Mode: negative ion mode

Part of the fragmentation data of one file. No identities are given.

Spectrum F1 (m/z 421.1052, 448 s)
80.9649,453
152.9959,809
279.2334,547
383.1300,271
385.1295,999
421.1085,351

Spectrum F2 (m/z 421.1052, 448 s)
152.9959,999
284.0328,420

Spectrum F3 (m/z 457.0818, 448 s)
383.1325,261
385.1300,349
395.2973,184
413.3053,113
419.1094,205
421.1059,999
457.0773,95

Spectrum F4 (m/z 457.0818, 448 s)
457.2958,999

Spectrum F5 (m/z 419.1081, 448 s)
383.1319,999

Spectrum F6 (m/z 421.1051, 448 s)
279.2329,999
385.1292,898

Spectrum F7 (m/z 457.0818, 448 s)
383.1318,295
385.1284,447
419.1075,282
421.1056,999

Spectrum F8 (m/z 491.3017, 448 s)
429.3011,999
491.3017,840

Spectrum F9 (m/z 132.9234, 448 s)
115.9206,999
132.9232,49

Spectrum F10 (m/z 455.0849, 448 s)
99.9258,999
115.9210,724

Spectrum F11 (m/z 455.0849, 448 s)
115.9206,368
172.9546,212
383.1318,524
419.1085,999

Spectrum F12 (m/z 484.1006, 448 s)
482.1035,827
484.1007,999

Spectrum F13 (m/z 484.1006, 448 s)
61.9880,999

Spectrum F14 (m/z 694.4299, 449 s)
99.9257,194
115.9207,897
116.9284,999
134.8946,468
136.8916,150
144.9233,148
297.2434,169
419.1083,189
421.1053,244
480.2729,126

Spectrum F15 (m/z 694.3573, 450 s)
694.3573,999

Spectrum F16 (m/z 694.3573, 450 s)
152.9959,141
171.1028,420
187.0977,85
255.2331,454
579.3307,769
634.4091,668
648.4249,39
694.3613,999

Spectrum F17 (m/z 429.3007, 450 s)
427.3060,183
429.3008,999

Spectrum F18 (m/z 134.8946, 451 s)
134.8666,22
134.8947,999

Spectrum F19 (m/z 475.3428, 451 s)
475.3430,999

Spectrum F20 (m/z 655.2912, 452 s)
655.2913,999

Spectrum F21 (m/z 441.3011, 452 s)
441.3011,999

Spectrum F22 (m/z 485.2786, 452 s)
485.2785,999

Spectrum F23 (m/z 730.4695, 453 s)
729.4705,783
730.4684,999

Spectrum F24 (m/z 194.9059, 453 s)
176.8956,270
194.9062,999

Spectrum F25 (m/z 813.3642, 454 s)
349.1082,225
351.1240,321
481.1290,60
498.1320,63
657.2138,592
658.2198,62
675.2246,92
726.2839,97
744.2950,999
813.3671,261

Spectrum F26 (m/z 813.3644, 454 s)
813.3647,999

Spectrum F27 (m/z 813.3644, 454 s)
175.0402,102
175.0767,90
309.1129,100
349.1081,325
351.1238,417
498.1330,87
657.2135,999
658.2201,90
675.2244,124
744.2971,219

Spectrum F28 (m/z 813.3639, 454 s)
349.1083,201
351.1239,298
657.2139,559
675.2252,94
726.2831,80
744.2955,999
813.3735,393

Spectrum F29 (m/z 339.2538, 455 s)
339.2538,999

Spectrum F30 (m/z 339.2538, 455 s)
295.2642,692
339.2541,999

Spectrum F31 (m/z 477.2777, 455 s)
476.2791,178
477.2777,999

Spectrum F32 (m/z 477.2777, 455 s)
477.2803,999
477.3562,612

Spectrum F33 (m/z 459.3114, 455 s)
459.3113,999

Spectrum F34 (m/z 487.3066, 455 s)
487.3066,999

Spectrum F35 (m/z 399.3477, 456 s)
115.9208,999
399.3483,164

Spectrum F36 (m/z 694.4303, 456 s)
694.4305,999

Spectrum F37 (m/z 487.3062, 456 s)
441.3010,999

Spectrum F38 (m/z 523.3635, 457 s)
523.3636,999

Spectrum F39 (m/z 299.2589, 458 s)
253.2538,306
299.2592,999

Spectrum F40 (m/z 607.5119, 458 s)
399.1843,999
400.1868,260
401.1898,44
607.5120,508

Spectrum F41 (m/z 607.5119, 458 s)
325.2560,72
607.5132,999

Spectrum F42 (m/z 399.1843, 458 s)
367.2465,154
368.2502,31
399.1843,999

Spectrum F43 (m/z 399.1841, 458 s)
99.9258,32
115.9207,999

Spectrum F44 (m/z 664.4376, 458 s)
99.9259,999
115.9209,76
364.1719,25
366.1859,33
384.1975,122
398.1765,46
664.4395,542

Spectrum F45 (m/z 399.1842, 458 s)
115.9207,999
399.1852,121

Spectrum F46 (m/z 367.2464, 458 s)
367.2465,999

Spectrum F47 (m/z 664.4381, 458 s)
664.4382,999

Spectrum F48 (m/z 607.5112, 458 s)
325.2558,52
607.5128,999

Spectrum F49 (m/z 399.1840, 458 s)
115.9208,999
353.3428,31
399.1856,101

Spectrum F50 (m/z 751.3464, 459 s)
605.4427,193
641.4196,405
677.3952,302
679.3943,366
713.3718,185
715.3706,661
751.3420,999

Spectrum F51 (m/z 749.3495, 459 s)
311.2229,63
605.4428,123
641.4195,578
677.3958,721
713.3723,863
749.3474,999

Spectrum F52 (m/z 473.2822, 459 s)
205.1601,11
473.2828,999

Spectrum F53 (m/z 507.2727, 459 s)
507.2728,999

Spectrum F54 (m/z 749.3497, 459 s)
311.2231,54
605.4429,130
641.4198,438
677.3960,630
689.4248,67
713.3721,670
749.3448,999

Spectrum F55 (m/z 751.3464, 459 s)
78.9589,141
311.2230,162
605.4432,605
641.4197,999
643.4177,480
677.3982,281
679.3937,298

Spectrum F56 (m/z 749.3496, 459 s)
311.2232,64
605.4433,177
641.4196,994
677.3956,999
713.3720,212

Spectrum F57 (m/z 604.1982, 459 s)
604.1979,999

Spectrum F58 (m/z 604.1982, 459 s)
78.9589,156
115.9207,63
152.9959,70
179.8923,76
180.9002,57
196.8950,107
233.9264,58
250.9295,63
586.1884,72
604.1993,999

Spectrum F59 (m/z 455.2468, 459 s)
99.9258,105
115.9207,203
116.9286,221
407.2260,14
437.2366,93
451.2169,27
455.2470,999

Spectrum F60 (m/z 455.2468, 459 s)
115.9208,181
116.9286,201
455.2454,999

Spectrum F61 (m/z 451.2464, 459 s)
451.2462,999

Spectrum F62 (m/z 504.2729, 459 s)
504.2727,999

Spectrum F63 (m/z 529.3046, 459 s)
529.3044,999

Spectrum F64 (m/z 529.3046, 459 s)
96.9601,171
529.3052,999

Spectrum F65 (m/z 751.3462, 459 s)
311.2223,127
605.4425,215
641.4189,433
643.4182,177
677.3958,359
679.3936,439
713.3727,258
715.3707,955
751.3453,999

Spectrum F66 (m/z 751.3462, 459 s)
311.2221,139
605.4433,195
641.4184,448
643.4197,199
677.3950,380
679.3950,401
713.3721,317
715.3703,918
751.3438,999

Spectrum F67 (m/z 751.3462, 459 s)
605.4427,197
641.4194,394
643.4175,180
677.3958,358
679.3943,332
713.3713,226
715.3703,688
751.3442,999

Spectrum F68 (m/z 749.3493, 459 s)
311.2230,75
605.4427,153
641.4191,587
677.3954,769
713.3721,917
749.3470,999

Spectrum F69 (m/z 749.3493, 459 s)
311.2225,70
605.4431,113
639.4023,56
641.4192,523
675.3795,70
677.3947,772
711.3557,45
713.3707,972
749.3433,999

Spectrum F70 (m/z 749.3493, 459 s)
311.2227,51
605.4420,128
641.4192,430
677.3954,613
713.3716,629
749.3463,999

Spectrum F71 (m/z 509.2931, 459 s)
509.2931,999

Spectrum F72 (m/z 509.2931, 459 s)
79.9572,999
80.9650,229
196.8946,493

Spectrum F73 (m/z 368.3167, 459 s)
130.0874,999
368.3174,952

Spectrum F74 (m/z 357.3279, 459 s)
99.9258,76
100.9259,62
101.9241,85
115.9208,41
116.9286,94
117.9190,47
117.9286,109
118.9259,138
357.3286,999

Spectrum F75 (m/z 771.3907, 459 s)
771.3909,999

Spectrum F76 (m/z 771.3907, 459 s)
78.9588,62
178.8841,182
179.8918,27
180.8998,56
196.8947,999
279.2327,41
281.2481,30
457.1093,26
771.3896,582

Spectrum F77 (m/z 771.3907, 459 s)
78.9588,55
178.8843,115
180.8999,57
196.8949,999
279.2328,37
771.3903,615

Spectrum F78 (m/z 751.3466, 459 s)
355.3220,999
356.3253,239
357.3283,30
368.3167,27
423.3089,26
749.3499,67
751.3470,85

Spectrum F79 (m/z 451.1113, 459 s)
99.9258,110
115.9207,79
116.9286,263
118.8997,56
134.8948,21
255.2331,309
379.1586,52
415.1356,62
451.1121,999

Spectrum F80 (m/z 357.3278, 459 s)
355.3217,999
357.3278,30

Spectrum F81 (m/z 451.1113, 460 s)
99.9258,470
115.9207,310
116.9286,999
118.8997,123
134.8948,45
255.2331,52
379.1583,41
415.1349,83
451.1119,900

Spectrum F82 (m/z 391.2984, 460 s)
355.3223,999

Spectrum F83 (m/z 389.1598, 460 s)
327.2698,355
328.2397,282
330.2551,385
345.2796,999
353.1841,261

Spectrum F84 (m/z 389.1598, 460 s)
345.2808,999

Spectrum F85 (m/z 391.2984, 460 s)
255.2332,999

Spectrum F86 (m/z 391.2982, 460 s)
355.3219,999

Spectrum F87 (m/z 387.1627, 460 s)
369.3007,999

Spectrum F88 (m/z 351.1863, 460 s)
96.9600,999

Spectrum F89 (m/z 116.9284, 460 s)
99.9259,169
100.9261,10
116.9287,999

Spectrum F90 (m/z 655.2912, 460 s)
655.2913,999

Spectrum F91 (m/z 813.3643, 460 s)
423.2903,23
427.2850,617
428.2884,192
429.2907,24
431.2800,22
813.3643,999

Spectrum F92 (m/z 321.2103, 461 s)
96.9601,223
321.2104,999

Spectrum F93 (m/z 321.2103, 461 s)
96.9601,213
321.2104,999

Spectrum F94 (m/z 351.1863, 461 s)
96.9601,999

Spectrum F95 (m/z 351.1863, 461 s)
96.9601,999

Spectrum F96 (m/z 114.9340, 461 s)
97.9312,251
99.9257,77
114.9339,999

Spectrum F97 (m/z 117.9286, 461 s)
100.9261,253
101.9241,42
117.9286,999

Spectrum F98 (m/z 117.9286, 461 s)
100.9258,255
101.9239,38
117.9284,999

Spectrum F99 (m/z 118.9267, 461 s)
101.9240,261
118.9260,999

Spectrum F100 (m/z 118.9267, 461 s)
101.9240,253
118.9260,999

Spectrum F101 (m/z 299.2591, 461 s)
299.2590,999

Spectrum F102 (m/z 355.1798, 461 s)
311.1686,46
313.2384,225
314.2418,40
351.1863,999
352.1897,200
353.1833,591
355.1798,86

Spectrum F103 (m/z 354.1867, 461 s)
311.1686,24
313.2384,114
314.2418,20
323.1897,25
325.1842,999
326.1876,187
327.1799,43
351.1863,508
352.1897,102
354.1867,60

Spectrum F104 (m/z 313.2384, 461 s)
313.2384,999

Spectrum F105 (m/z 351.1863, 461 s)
114.9341,49
115.9206,345
116.9285,999
117.9286,113
118.9267,28
313.2384,72
325.1842,629
326.1876,118
327.1799,27
351.1863,320

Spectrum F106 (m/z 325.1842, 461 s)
114.9341,49
115.9206,345
116.9285,999
117.9286,113
118.9267,28
313.2384,72
325.1842,629

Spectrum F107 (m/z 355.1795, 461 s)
99.9258,608
115.9207,350
116.9286,999
309.3176,364
337.3112,130

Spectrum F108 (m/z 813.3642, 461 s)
349.1083,228
350.1158,55
351.1239,331
481.1292,60
498.1308,67
657.2137,552
675.2232,88
726.2837,91
744.2946,999
813.3646,273

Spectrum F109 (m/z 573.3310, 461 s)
573.3307,999

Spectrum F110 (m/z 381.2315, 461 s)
381.2315,999

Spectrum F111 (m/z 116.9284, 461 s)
99.9259,362
100.9259,27
116.9287,999

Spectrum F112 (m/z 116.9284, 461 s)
99.9259,259
100.9259,17
116.9288,999

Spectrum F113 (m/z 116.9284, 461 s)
99.9258,374
100.9259,29
116.9286,999

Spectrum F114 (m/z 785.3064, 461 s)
783.3118,522
785.3063,999

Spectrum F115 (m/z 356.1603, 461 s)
114.9341,49
115.9206,345
116.9285,999
117.9286,113
118.9267,28
325.1842,629
326.1876,118
327.1799,27
327.2903,45
356.1603,106

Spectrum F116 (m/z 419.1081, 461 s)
114.9341,49
115.9206,345
116.9285,999
117.9286,113
325.1842,629
326.1876,118
327.2903,45
355.1582,451
356.1603,106
419.1081,46

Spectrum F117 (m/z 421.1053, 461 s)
114.9341,49
115.9206,345
116.9285,999
117.9286,113
325.1842,629
326.1876,118
355.1582,451
356.1603,106
419.1081,46
421.1053,57

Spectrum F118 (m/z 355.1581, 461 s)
114.9341,49
115.9206,345
116.9285,999
117.9286,113
118.9267,28
325.1842,629
326.1876,118
327.1799,27
327.2903,45
355.1582,451
